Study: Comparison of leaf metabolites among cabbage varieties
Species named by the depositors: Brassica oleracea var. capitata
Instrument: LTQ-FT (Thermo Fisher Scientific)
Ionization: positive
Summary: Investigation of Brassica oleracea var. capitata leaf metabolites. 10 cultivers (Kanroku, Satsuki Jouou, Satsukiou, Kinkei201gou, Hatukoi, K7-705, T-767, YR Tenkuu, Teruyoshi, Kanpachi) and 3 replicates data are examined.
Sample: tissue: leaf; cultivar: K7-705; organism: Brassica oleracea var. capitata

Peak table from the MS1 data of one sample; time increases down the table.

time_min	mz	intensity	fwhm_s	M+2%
20.06	199.029	1.3e4	45	-
20.09	381.035	2.5e4	23	-
20.09	810.955	7.3e3	91	-
20.09	1119.768	6.6e3	27	-
20.13	1101.765	7.5e3	36	-
20.20	359.752	1.1e4	27	-
20.20	142.097	1.1e4	32	-
20.20	1132.740	7.7e3	14	-
20.20	626.278	6.4e3	33	-
20.20	378.017	6.2e3	50	-
20.25	282.279	9.5e3	18	-
20.29	539.616	9.9e3	14	-
20.36	223.570	8.6e3	40	-
20.39	266.233	3.8e4	12	-
20.39	224.185	2.0e4	20	-
20.39	324.206	1.4e4	44	-
20.39	1495.737	1.3e4	68	-
20.39	308.000	1.3e4	29	-
20.39	612.289	1.2e4	50	-
20.39	1102.621	7.4e3	165	-
20.39	811.876	7.2e3	52	-
20.43	772.265	3.4e4	9	-
20.52	610.274	2.3e4	60	-
20.52	198.185	1.6e4	32	-
20.52	1118.764	1.1e4	66	-
20.55	1102.741	6.0e3	14	-
20.58	207.159	8.8e3	18	-
20.62	438.136	2.0e4	17	-
20.62	379.043	7.5e3	57	-
20.66	198.185	1.3e4	15	-
20.66	294.263	9.8e3	35	-
20.66	818.396	8.2e3	15	-
20.71	224.186	2.1e4	51	-
20.71	382.029	1.8e4	52	-
20.71	308.000	1.4e4	11	-
20.71	812.418	1.1e4	136	-
20.71	493.116	1.0e4	109	-
20.74	249.206	1.8e4	32	-
20.77	418.011	4.1e4	8	-
20.77	640.286	6.9e3	36	-
